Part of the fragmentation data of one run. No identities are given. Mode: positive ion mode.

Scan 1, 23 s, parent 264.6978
132.100=100
219.016=47
202.035=40
248.112=38
208.046=36
221.965=33
133.106=31
100.991=29
146.995=29
203.077=29
238.040=28
136.105=28
226.934=28
134.046=27
119.049=26
194.005=26
245.038=26
263.144=26
130.050=24
200.973=24
218.986=24
263.085=24
249.032=24
161.894=23
116.115=22
188.089=22
246.105=22
156.071=21

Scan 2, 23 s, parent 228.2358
120.080=100
167.072=95
113.078=86
100.077=83
193.119=83
167.100=81
117.956=80
169.027=77
141.958=75
187.062=75
201.021=75
183.121=70
113.960=69
183.013=69
135.028=67
153.125=66
155.034=66
119.047=63
203.023=63
212.075=63
187.168=61
157.087=59
211.161=59
128.995=56
131.053=56
209.047=56
195.076=55
181.107=53

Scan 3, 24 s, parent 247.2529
132.098=100
184.090=91
162.992=83
230.108=83
205.004=77
132.027=72
193.031=72
229.113=72
189.010=67
201.125=64
223.010=64
227.195=64
143.003=58
173.018=57
231.092=57
134.977=56
200.040=52
227.117=52
176.115=51
201.083=51
245.121=51
227.034=49
130.093=48
245.095=48
118.082=47
130.043=47
200.136=47
177.152=43

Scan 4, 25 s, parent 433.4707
228.118=100
199.059=25
96.867=23
228.168=23
152.019=21
274.087=20
134.044=20
175.121=20
228.962=19
169.024=18
251.087=18
180.973=17
312.023=17
229.122=16
299.825=16
431.279=15
287.125=14
370.851=14
157.067=14
254.126=14
221.986=14
301.119=13
228.087=13
295.144=10
431.126=10
415.042=9
122.080=8
157.015=8

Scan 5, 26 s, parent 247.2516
118.085=100
230.099=80
187.104=60
190.125=60
184.096=55
229.117=52
160.056=51
114.090=49
130.048=48
232.080=47
132.100=46
151.073=45
107.093=44
116.970=43
183.029=43
189.054=43
231.103=43
201.128=41
193.119=40
214.077=40
189.985=38
245.107=38
139.107=36
203.043=24
113.889=5

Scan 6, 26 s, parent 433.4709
228.119=100
206.966=22
229.123=21
249.959=17
345.057=16
401.242=16
304.124=14
181.895=14
231.023=14
271.068=13
381.044=13
337.043=12
371.254=11
377.020=11
199.104=11
333.956=11
340.026=10
230.760=10
411.265=10
300.036=9
225.104=9
225.077=9
324.156=9
304.092=8
307.105=8
229.152=8
230.830=8
381.208=8

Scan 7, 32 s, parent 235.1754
177.005=100
114.052=62
161.989=62
189.066=53
146.078=52
233.116=50
127.041=49
171.924=49
207.042=46
115.144=42
199.094=41
233.070=41
131.975=40
211.963=39
159.102=37
177.988=37
189.041=37
201.231=37
203.126=37
93.117=34
101.057=34
233.140=33
163.163=32
188.022=32
128.966=31
217.005=31
186.968=27
96.120=24

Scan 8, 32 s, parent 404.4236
228.120=100
147.075=39
386.151=34
386.198=30
358.094=28
373.052=26
123.041=25
229.123=23
243.081=23
210.122=21
341.038=21
227.196=18
402.225=11
316.016=11
234.141=8
277.336=4

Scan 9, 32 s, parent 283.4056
277.144=100
182.135=73
247.125=69
181.157=65
136.078=61
142.980=61
260.919=61
281.147=61
93.071=60
178.977=57
183.025=57
192.943=57
113.004=55
265.247=55
155.109=53
191.184=53
247.234=53
263.041=53
116.067=51
157.120=49
206.993=49
235.140=48
245.180=47
257.232=45
260.986=43
224.016=41
225.929=36

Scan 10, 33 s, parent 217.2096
174.987=100
164.079=69
165.979=69
199.100=65
167.920=64
183.111=64
157.088=63
117.100=58
179.044=57
155.970=55
173.135=52
201.109=47
198.999=44
169.973=43
201.002=43
155.107=37
176.116=36
170.103=24

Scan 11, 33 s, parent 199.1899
178.982=100
149.019=98
140.040=90
126.990=86
134.027=86
197.041=82
183.138=60

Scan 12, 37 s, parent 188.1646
146.059=100
118.064=52
169.087=52
108.953=50
119.072=50
144.127=48
113.963=45
145.928=45
105.936=44
126.992=43
128.073=43
132.096=40
143.068=40
108.998=39
147.062=39
144.081=38
115.057=36
121.964=36
164.978=36
181.094=36
170.059=34
140.024=33
117.072=31
146.085=31
117.055=30
143.118=23
174.904=20

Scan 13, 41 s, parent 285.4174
110.073=100
240.998=98
163.146=90
223.097=88
239.021=88
83.008=86
215.939=86
149.012=83
183.116=83
227.196=83
263.982=81
117.933=79
160.075=79
121.104=78
181.116=78
225.108=72
270.320=72
283.263=71
169.953=69
283.154=67
243.236=65
244.940=62
213.179=60
242.955=59
260.935=59
129.027=57
265.030=55
241.212=53

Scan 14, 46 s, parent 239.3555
223.207=100
106.978=56
177.991=53
237.223=44
195.929=42
221.092=41
222.221=41
115.040=37
198.971=34
221.024=34

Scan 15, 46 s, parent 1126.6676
205.095=100
831.614=51
748.907=44
203.058=42
253.053=41
1047.540=41
201.098=38
1066.962=37
932.812=36
1010.027=34
875.265=33
1031.687=33
1120.058=32
283.152=32
921.978=32
936.876=23
638.945=21
907.103=18
799.802=14
257.724=5
661.900=5

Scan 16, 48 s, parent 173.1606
130.041=100
130.962=100
166.043=95
130.098=86
111.008=85
157.994=85
114.950=80
131.973=68
132.000=64
157.083=61
112.956=56
115.035=14

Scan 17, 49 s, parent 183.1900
141.958=100
86.010=52
164.069=48
78.882=43
181.086=43
109.067=39
103.045=37
146.926=37
143.073=33
141.040=33
179.961=31
89.016=30
97.963=30
126.052=30
143.955=29
146.150=29
165.047=29
174.120=29
165.113=28
124.045=25
125.978=24
159.974=18
142.073=10
166.002=10

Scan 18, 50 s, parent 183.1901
163.939=100
137.017=60
159.969=59
96.005=58
140.996=58
162.907=58
113.963=52
126.938=49
125.983=48
139.072=47
125.095=45
161.968=44
181.086=44
115.959=42
123.078=42
92.911=38
141.960=38
142.964=38
97.971=36
111.981=35
162.993=12

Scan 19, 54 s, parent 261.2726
256.834=100
132.103=82
215.051=78
99.043=68
174.951=67
244.116=63
198.113=59
185.030=56
224.204=56
252.806=56
166.983=52
199.114=51
107.048=49
244.931=48
165.047=47
170.012=47
173.043=47
176.122=44
133.098=41
170.116=41
242.022=40
132.842=30
183.105=29
183.065=25
185.187=18

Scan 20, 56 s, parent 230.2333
184.122=100
161.806=98
162.029=98
156.050=89
183.107=84
118.937=79
165.019=79
163.937=78
186.956=71
211.113=71
116.067=68
172.057=68
138.091=65
199.060=62
210.073=62
119.015=57
142.956=57
111.966=54
143.104=54
167.062=54
121.065=52
139.117=49
131.106=48
153.086=48
228.193=46
98.922=17
184.886=17
201.977=17

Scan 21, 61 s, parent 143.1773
125.092=100
100.042=77
103.086=75
97.971=68
141.107=61
125.987=57
118.056=55
108.089=52
97.103=46
89.938=45
115.053=45
116.052=45
107.084=29
126.095=29

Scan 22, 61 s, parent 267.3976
125.000=100
218.047=100
129.951=75
220.986=73
130.094=71
210.074=71
139.107=67
146.057=67
160.108=67
170.096=67
247.078=67
173.009=65
133.822=64
174.987=64
245.131=64
265.136=60
135.003=59
210.045=59
219.018=59
265.062=57
228.970=51
205.097=43

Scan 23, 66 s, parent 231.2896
183.111=100
190.964=61
75.034=47
184.115=46
144.142=46
212.060=42
148.869=39
229.208=37
177.061=31
117.933=30
156.979=30
130.051=29
145.963=28
229.021=28

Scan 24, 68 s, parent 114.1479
110.971=100
108.915=77

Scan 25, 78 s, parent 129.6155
128.070=100
84.079=98
113.964=91
82.223=67

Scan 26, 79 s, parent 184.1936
141.957=100
123.040=64
141.985=61
155.027=61
93.067=54
130.982=53
88.077=51
154.124=51
97.969=43
171.906=43
159.966=41
118.969=37
165.082=36
152.923=35
144.069=16
155.084=8

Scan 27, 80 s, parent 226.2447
183.114=100
147.077=58
224.078=52
98.958=50
167.070=50
191.150=47
191.183=47
114.092=45
166.990=42
172.943=42
219.020=42
157.982=41
138.121=38
199.015=38
139.039=37
186.955=36
141.963=35
113.960=34
211.103=32
129.991=29
187.983=29
128.932=27
188.177=21
180.072=18
187.820=18
209.154=18
160.162=11
136.928=10

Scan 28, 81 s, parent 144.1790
125.095=100
139.041=32
95.046=24
125.985=20

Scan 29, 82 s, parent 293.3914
160.133=100
139.046=70
245.089=62
98.989=56
255.238=49
220.031=43
291.074=42
161.131=41
137.054=37
162.135=37
272.880=35
275.057=33
161.053=32
273.084=32
132.089=26

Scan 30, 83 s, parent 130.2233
111.023=100
119.013=75
102.940=62
113.963=62
128.072=58
116.973=49
112.987=37

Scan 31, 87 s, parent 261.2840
132.099=100
207.144=74
198.110=62
181.045=61
188.062=56
245.120=56
98.983=54
244.117=53
259.076=53
133.097=51
189.125=39
140.004=7

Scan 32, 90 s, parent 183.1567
141.962=100
163.073=74
100.009=61
126.967=58
113.964=56
136.047=56
159.968=56
163.933=54
181.088=52
133.030=51
142.956=51
155.066=51
109.102=46
165.084=44
144.954=39

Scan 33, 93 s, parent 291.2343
139.039=100
160.132=86
273.207=40
123.044=36
180.943=29
147.043=26
124.046=25
120.050=25
210.138=25
179.069=23
206.085=23
140.040=22
144.107=22
151.037=21
207.062=21
220.952=21
106.035=20
163.109=20
221.123=20
274.100=20
203.066=19
181.050=19
185.056=19
197.116=19
249.095=19
256.160=19
273.076=19
205.098=18

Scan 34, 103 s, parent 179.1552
118.940=100
133.103=88
173.062=77
162.086=61

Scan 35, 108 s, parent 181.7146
141.959=100
97.968=59
165.089=53
162.986=34
115.971=33
111.946=32
163.129=30
136.095=30
142.960=30
155.070=27
95.088=21

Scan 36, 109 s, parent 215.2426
183.099=100
96.000=63
166.999=42
174.992=40
130.086=40
172.098=38
201.111=37
99.054=36
176.927=36
213.137=33
155.979=32
156.068=30
199.140=30
144.080=29
159.003=29
150.965=29
181.157=29
125.984=28
100.988=26
193.000=25
213.102=24

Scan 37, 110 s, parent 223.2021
110.011=100
136.162=93
93.062=88
195.863=85
203.945=77
139.961=73
169.120=70
122.099=68
204.950=63
152.050=60
176.015=60
199.936=60
207.132=58
203.060=55
182.977=47
190.998=38
188.928=35

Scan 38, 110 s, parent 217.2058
183.101=100
95.047=72
201.009=62
200.127=55
215.196=52
117.058=51
155.056=49
195.129=48
193.005=41
186.920=31
181.176=23
129.096=21
131.145=7

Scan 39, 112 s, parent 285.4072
223.099=100
283.146=68
266.144=45
225.139=44
207.055=43
195.209=37
219.137=37
226.108=37
283.114=37
226.015=34
235.127=34
209.116=32
244.170=29
225.112=27
268.252=17
195.894=13
123.926=5

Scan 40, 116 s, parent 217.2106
143.086=100
186.051=98
183.102=71
199.129=71
170.978=65
203.128=62
212.858=59
201.114=45

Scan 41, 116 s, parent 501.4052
474.078=100
425.950=87
325.186=85
301.116=84
323.230=82
182.093=80
230.141=76
185.007=75
221.965=73
392.101=73
371.243=67
397.990=65
351.027=58
354.004=56
425.855=56
347.001=55
411.161=49
301.075=47
481.293=45
445.126=40
214.120=25

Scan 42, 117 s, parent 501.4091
181.080=100
413.242=62
223.093=57
138.024=56
139.031=55
321.311=55
164.926=51
176.017=49
233.957=49
445.037=49
174.025=45
436.008=45
327.951=44
333.924=43
391.869=43
443.042=42
300.919=40
448.019=40
137.060=39
495.204=39
304.982=38
413.901=38
265.029=33
168.980=31
183.102=28
493.359=25
319.676=22

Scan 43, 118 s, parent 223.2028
181.013=100
191.973=98
189.125=96
202.043=92
141.958=90
178.064=85
158.917=83
147.040=81
207.135=81
95.082=77
107.084=65
142.962=60
207.098=56
118.100=54
141.150=54
154.180=54
149.118=52
223.206=52
100.988=48

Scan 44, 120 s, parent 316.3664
216.129=100
135.080=82
176.088=80
159.040=74
281.252=67
102.093=64
256.278=61
237.908=59
118.992=56
225.067=56
300.188=54
300.263=51
187.040=49
193.041=21

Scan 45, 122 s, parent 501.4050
429.951=100
388.116=96
441.288=92
314.105=89
223.093=87
254.139=87
406.891=85
424.157=83
442.317=79
454.091=73
498.735=73
440.169=71
144.052=67
225.091=65
300.147=63
137.060=62
372.978=62
444.223=62
182.120=60
227.117=60
439.226=60
336.120=56
363.012=56
499.557=56
496.027=50
498.948=46
412.946=44
498.171=35

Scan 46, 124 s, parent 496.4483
185.079=100
299.108=63
258.029=55
228.101=49
209.075=48
170.056=47
469.125=44
372.101=43
99.040=42
227.089=38
319.188=38
195.050=36
295.103=36
154.062=35
169.042=35
366.115=35
405.138=35
110.963=34
153.055=32
330.969=31
197.073=30
302.052=29
479.172=29
303.086=28
387.985=27
188.818=22
447.124=22
328.988=21

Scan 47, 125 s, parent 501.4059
299.139=100
383.109=80
183.095=75
303.051=73
336.096=73
498.470=72
329.818=69
455.154=64
498.159=64
105.065=63
224.884=63
300.117=63
402.035=63
279.056=60
138.063=59
293.092=59
291.073=56
230.103=55
355.085=55
209.091=53
283.146=53
422.345=53
246.241=52
384.095=52
439.032=52
383.026=51
139.042=48
265.147=48

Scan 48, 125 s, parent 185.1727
141.958=100
165.086=70
113.965=60
137.097=53
155.031=53
155.105=51
169.080=50
153.052=49
97.967=48
138.100=48
112.017=46
142.958=45
135.943=44
139.038=41
143.967=41
113.098=38
154.065=38
123.114=37
166.096=36
152.971=35
115.015=31
183.099=31
142.000=15

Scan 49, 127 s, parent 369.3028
342.138=100
139.037=98
214.105=96
313.025=87
307.180=82
198.130=78
265.086=76
351.021=76
367.166=76
207.142=75
238.058=75
273.072=67
281.117=65
167.068=62
240.977=58
267.072=51
367.139=51
329.038=49
199.839=42

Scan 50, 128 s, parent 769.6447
291.081=100
408.050=58
123.041=51
580.036=49
349.959=46
179.073=45
227.092=44
139.034=43
564.646=43
147.042=41
284.064=41
110.069=40
124.041=40
331.117=39
323.994=38
416.957=36
522.316=36
665.806=36
257.987=35
317.122=35
140.046=34
292.082=34
370.054=32
269.121=31
318.122=31
423.098=31
501.161=31
293.082=29

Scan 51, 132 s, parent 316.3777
209.079=100
197.085=41
227.089=39
167.032=38
182.052=31
194.059=30
93.069=30
281.099=26
110.073=25
251.085=24
296.098=22
299.110=22
139.072=21
150.061=21
165.792=21
219.059=21
285.051=21
112.084=20
181.081=19
300.279=19
311.716=19
153.054=18
195.058=18
283.189=18
184.071=18
198.088=17
223.999=17
164.042=17

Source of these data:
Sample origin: Homo sapiens
Acquired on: maXis
Sample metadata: material: skin swab; method: electrospray ionization (positive), C18 reverse phase, maXis Impact; extract: ethanol-water (1:1); clinical group: healthy
Project: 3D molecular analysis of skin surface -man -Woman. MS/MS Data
